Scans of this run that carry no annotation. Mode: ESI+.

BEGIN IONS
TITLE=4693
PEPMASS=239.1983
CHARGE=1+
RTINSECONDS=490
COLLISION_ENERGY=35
95.0856 7
145.0063 6
165.1800 7
239.1992 100
END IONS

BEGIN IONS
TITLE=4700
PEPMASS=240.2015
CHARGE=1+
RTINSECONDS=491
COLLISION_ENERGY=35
67.9081 42
170.8866 46
203.8908 36
240.2018 100
END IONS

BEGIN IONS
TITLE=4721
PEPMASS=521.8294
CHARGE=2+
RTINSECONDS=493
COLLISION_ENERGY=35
64.3876 5
71.7563 4
72.0810 6
74.9031 5
84.0810 8
86.0969 100
129.1026 18
130.5613 4
148.7597 5
167.1587 5
171.6141 5
172.8210 5
173.5484 5
187.0719 4
197.9336 5
199.1813 38
227.1761 32
233.1504 6
258.1093 10
293.5592 5
357.1789 5
374.0551 4
460.3168 8
521.8307 16
816.4841 12
END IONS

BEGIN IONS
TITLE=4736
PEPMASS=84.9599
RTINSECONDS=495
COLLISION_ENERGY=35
50.3819 93
61.0971 100
64.3635 87
64.8913 85
END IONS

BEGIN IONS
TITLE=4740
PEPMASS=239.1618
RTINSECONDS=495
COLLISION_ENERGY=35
66.8893 25
71.9344 23
105.9756 26
184.9124 26
239.1623 100
END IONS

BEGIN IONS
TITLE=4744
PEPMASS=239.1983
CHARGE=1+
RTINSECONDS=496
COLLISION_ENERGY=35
77.9748 9
107.9126 9
150.8126 10
239.1990 100
END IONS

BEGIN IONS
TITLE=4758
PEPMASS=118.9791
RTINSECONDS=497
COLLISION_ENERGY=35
50.1073 76
61.7018 68
83.9440 64
91.0546 100
112.3109 77
END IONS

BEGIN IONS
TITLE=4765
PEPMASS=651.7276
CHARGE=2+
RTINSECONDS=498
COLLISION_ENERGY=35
56.0499 25
61.0109 7
70.0654 11
73.5042 5
77.1362 6
86.0968 6
104.0534 100
113.0713 18
133.0324 24
142.0696 6
150.0589 63
154.7845 5
213.0879 9
246.0898 6
281.1006 13
344.1299 9
347.6636 6
358.1538 8
383.9778 5
395.1439 8
470.4505 6
483.1752 8
511.6844 16
577.3402 6
645.2258 7
736.7879 6
796.7693 6
1014.9849 6
END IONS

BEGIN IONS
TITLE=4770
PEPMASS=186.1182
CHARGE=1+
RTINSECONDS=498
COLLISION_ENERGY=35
61.9333 44
88.0973 47
93.0697 53
96.9047 49
104.0821 40
114.0425 40
186.1185 100
END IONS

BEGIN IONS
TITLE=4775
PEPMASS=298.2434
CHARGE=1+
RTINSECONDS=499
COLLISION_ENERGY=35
53.4619 7
56.7516 7
59.1351 7
61.9369 7
89.9913 7
205.4863 7
298.2447 100
END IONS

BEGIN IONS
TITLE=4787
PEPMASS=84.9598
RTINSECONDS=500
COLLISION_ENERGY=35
55.7392 100
72.1486 83
END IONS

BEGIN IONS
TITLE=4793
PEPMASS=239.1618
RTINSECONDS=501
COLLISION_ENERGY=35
86.1148 25
128.1274 24
136.1028 21
149.9694 27
149.9791 34
150.0061 28
150.0135 22
163.2028 20
196.8412 20
239.1626 100
END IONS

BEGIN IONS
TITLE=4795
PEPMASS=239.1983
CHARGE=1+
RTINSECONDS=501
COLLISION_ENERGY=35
70.8899 7
109.1014 10
113.8726 8
204.8849 8
239.1992 100
END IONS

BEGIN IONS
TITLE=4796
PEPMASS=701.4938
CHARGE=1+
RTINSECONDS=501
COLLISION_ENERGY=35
683.4844 1
701.4965 100
END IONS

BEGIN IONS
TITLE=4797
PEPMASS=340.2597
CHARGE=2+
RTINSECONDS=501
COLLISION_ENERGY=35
69.0703 4
96.0813 12
113.1079 7
114.0920 100
115.0952 5
209.1657 14
226.1922 4
228.1603 7
322.2502 9
331.2555 21
331.7572 10
340.2608 19
435.3346 6
453.3451 7
566.4296 7
END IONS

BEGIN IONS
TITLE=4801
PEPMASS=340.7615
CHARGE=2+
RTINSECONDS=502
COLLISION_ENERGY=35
69.0703 4
96.0813 13
113.1079 7
114.0920 100
115.0952 7
209.1656 15
226.1922 4
228.1603 7
322.2503 8
331.2555 19
331.7572 9
340.7624 7
435.3345 5
453.3447 6
566.4298 8
END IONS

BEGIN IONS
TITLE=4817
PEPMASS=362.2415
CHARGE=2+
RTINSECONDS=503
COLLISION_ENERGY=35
50.5988 2
53.7868 2
56.9840 3
59.5284 2
64.8997 2
75.4611 2
78.9693 2
84.1472 3
94.8630 3
105.2170 2
106.4597 2
107.9670 4
119.2262 3
136.0824 3
173.5289 3
173.5503 7
240.4680 2
253.9388 2
303.9137 2
362.2429 100
680.0938 3
701.4966 19
702.5001 12
709.9634 3
END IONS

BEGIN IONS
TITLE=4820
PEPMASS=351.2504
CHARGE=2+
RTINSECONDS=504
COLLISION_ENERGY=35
52.3988 4
55.4674 4
55.5281 4
69.0701 6
79.0545 5
80.2314 4
96.0810 9
110.5559 5
114.0919 90
115.0952 6
206.3060 4
207.8938 4
209.1665 7
226.1924 4
228.1597 5
229.1550 4
285.5663 5
285.7028 10
287.6090 4
294.2174 5
342.2465 69
342.7482 33
344.9151 4
351.2508 100
474.3426 6
475.3280 15
588.4102 24
589.4156 13
END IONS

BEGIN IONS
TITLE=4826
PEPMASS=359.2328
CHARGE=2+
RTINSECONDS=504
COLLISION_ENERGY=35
53.1140 3
56.5056 3
71.0776 3
74.8256 4
76.6568 4
77.2653 3
80.6134 3
89.5561 3
96.0808 5
100.2899 4
177.5212 3
178.9851 3
184.3253 3
184.4730 4
208.4679 4
215.9830 4
237.1445 5
287.9770 4
293.6864 7
294.1892 4
350.2286 7
350.7306 6
359.2343 100
422.0496 3
436.4301 4
469.0569 4
END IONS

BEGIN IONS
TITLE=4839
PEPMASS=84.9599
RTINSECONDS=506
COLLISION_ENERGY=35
57.4784 94
74.2801 88
75.5848 100
79.9785 99
END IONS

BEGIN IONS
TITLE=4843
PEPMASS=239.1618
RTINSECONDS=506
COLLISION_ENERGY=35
127.9901 29
235.0059 27
239.1625 100
END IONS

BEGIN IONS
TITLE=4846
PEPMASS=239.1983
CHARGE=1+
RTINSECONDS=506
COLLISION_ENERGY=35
54.0514 8
61.0919 7
69.0702 9
70.9475 7
72.9161 7
81.0702 10
89.0602 8
137.8907 9
239.1991 100
END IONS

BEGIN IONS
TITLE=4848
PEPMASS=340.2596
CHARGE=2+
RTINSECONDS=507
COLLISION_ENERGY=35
69.0701 5
96.0812 13
113.1076 7
114.0919 100
115.0950 7
209.1656 16
226.1920 6
228.1606 8
322.2503 5
331.2552 17
331.7567 7
340.2603 21
435.3345 8
436.3182 5
453.3444 8
566.4301 9
END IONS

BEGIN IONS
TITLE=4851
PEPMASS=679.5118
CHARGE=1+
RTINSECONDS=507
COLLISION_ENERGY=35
89.0600 12
97.8538 9
114.0918 32
119.1437 10
209.1656 28
226.1923 10
228.1608 12
290.7029 11
305.3147 10
322.2505 16
432.7722 10
435.3346 11
617.1848 16
679.5143 100
END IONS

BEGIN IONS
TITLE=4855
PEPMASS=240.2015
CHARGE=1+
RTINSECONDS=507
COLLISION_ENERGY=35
50.4098 47
54.1769 58
97.6299 44
112.7194 48
145.5461 51
187.1858 50
240.2030 100
END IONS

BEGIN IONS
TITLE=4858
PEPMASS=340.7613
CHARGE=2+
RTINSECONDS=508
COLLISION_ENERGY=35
69.0702 5
96.0811 14
113.1077 7
114.0919 100
115.0954 6
209.1656 15
228.1608 9
322.2501 12
331.2551 21
331.7569 8
340.7632 10
453.3451 7
566.4279 7
END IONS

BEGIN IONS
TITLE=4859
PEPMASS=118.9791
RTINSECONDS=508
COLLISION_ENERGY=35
50.0597 76
52.3817 81
57.5339 70
81.3050 74
91.0547 100
END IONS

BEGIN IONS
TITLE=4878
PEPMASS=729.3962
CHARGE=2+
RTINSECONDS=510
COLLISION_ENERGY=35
56.0582 47
56.7676 52
72.0810 98
86.0969 71
97.2885 47
108.2687 53
149.9821 75
149.9913 81
149.9998 61
150.0079 61
150.0174 51
164.6365 54
189.1241 56
192.1427 47
204.4767 45
240.1015 48
258.1098 47
272.8391 51
279.4221 49
330.1679 57
635.3377 100
675.6223 53
1154.4048 58
1326.2697 54
1370.9481 55
END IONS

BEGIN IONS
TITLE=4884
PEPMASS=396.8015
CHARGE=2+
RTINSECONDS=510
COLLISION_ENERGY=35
96.0813 12
113.1079 7
114.0919 100
115.0952 4
209.1656 20
226.1924 8
228.1603 10
322.2499 10
341.2446 5
387.7976 31
388.2995 21
396.8032 46
435.3330 5
452.3607 5
453.3433 7
566.4301 7
END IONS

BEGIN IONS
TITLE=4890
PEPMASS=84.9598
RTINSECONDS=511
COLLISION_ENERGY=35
53.8590 95
56.1968 100
59.1524 90
END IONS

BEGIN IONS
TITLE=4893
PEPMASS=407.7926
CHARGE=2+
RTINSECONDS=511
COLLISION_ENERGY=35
61.7036 5
62.4723 5
69.0702 8
80.8666 5
80.9477 5
92.1886 5
96.0811 7
110.7008 5
112.7988 5
114.0918 62
130.5237 5
148.4359 5
173.5359 19
258.9479 6
275.9940 5
285.7038 6
328.8056 6
342.2466 14
351.2541 5
398.7893 51
399.2898 30
407.7937 100
474.3409 6
527.6172 5
587.4265 8
588.4115 5
701.4954 7
705.7733 6
END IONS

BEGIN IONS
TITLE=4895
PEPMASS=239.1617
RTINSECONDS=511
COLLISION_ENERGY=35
70.8822 17
95.0861 17
113.0602 24
127.0758 21
134.0352 17
149.9648 17
149.9746 18
149.9833 23
150.0018 27
187.8503 16
239.1630 100
END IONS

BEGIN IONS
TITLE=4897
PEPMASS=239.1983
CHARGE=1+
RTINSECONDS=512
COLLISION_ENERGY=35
62.0838 7
64.0658 6
71.0074 8
71.0857 8
107.0862 9
110.8670 8
113.0599 7
121.1016 7
167.8539 8
177.9930 7
239.1991 100
END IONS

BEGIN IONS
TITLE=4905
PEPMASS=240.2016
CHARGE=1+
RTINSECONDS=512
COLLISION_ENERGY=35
54.9661 57
73.9049 59
77.1125 57
240.2023 100
END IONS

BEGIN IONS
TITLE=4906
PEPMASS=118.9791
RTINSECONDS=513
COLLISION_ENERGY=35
54.4604 100
56.1148 86
56.8734 77
59.6670 80
64.7187 75
87.9325 88
91.0548 87
117.3194 81
END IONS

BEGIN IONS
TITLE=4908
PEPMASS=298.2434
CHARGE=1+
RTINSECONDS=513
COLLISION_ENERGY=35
66.9596 5
220.0433 5
255.2298 5
257.7691 6
298.2445 100
END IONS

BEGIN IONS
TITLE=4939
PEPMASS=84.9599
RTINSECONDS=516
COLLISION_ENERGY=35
55.7368 78
64.3931 85
67.2870 100
END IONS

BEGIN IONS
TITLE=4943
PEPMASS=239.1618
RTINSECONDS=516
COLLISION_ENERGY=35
51.2096 19
52.3939 18
64.5585 20
70.4077 20
79.1933 22
92.8367 19
101.4604 19
101.8838 22
134.3303 23
198.2999 25
239.1635 100
END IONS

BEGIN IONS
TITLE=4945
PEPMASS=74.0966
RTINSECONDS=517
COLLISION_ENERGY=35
53.4455 10
57.8108 10
70.7117 12
70.9078 10
74.0969 100
END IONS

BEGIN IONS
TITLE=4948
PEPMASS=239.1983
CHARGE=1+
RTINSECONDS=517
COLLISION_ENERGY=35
80.8967 10
138.8273 8
179.9855 9
193.1231 10
239.1989 100
END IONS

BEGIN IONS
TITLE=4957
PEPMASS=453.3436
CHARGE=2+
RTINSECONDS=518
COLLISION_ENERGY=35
50.2525 4
52.8952 5
56.4361 5
57.0481 4
64.2413 4
93.2076 5
94.1693 5
96.0811 11
113.1079 8
114.0919 81
173.5462 10
209.1661 21
218.0539 5
226.1926 8
228.1603 15
271.9832 5
322.2503 10
328.8401 5
341.2445 6
373.2570 5
381.3044 5
412.9945 4
435.3358 6
444.3393 33
444.8414 16
453.3449 100
660.4753 5
707.0731 6
END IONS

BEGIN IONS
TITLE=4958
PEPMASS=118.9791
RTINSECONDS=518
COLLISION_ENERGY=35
52.3814 73
54.4937 79
55.9462 74
63.8670 81
64.4884 86
70.8540 77
87.0810 83
91.7974 86
101.1687 92
106.6927 100
END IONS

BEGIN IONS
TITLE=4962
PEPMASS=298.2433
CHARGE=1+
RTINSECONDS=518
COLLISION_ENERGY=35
54.5259 5
61.7666 5
67.5382 5
67.8571 6
68.4007 5
77.8880 5
90.7668 6
119.5603 7
157.4459 6
169.2603 6
173.5359 9
186.3434 5
298.2447 100
END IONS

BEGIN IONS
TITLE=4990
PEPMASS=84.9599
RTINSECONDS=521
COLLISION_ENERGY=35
51.9782 90
53.8289 100
56.9650 77
64.3912 94
64.3932 92
END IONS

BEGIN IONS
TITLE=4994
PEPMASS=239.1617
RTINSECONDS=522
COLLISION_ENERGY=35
62.9956 24
69.0061 26
72.9722 26
81.0703 28
123.0447 38
125.0191 30
210.8127 26
237.1642 30
239.1632 100
END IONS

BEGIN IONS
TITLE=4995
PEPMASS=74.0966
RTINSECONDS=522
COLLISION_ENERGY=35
63.5002 9
69.2612 11
74.0969 100
END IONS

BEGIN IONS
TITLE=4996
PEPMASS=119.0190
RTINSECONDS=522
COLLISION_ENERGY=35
54.0814 84
56.6833 84
59.4084 89
62.8790 94
68.8649 74
69.0701 100
73.4807 87
101.4380 80
END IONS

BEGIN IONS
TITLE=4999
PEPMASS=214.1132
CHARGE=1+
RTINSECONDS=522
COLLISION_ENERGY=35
84.8785 3
115.9581 3
123.9311 3
214.1140 100
END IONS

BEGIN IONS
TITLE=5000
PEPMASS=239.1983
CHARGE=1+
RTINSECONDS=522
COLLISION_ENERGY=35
51.9696 12
58.0822 13
81.0473 15
109.1017 16
119.0858 14
123.0445 22
131.8435 13
163.0652 12
174.9519 14
239.1992 100
END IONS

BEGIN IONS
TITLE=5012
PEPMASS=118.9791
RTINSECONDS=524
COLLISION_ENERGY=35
50.4010 82
52.7335 70
61.9154 81
64.8538 77
64.9479 76
72.0810 88
76.1540 77
76.6230 75
80.2738 76
81.4828 77
84.2242 81
102.1435 79
111.6416 77
116.7821 100
END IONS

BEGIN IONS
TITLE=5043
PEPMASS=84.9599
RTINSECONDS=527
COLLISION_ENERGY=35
54.2716 89
57.2421 90
58.5544 94
68.2722 100
END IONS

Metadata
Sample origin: Vibrio cholerae
Acquired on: Thermo Fusion Orbitrap
This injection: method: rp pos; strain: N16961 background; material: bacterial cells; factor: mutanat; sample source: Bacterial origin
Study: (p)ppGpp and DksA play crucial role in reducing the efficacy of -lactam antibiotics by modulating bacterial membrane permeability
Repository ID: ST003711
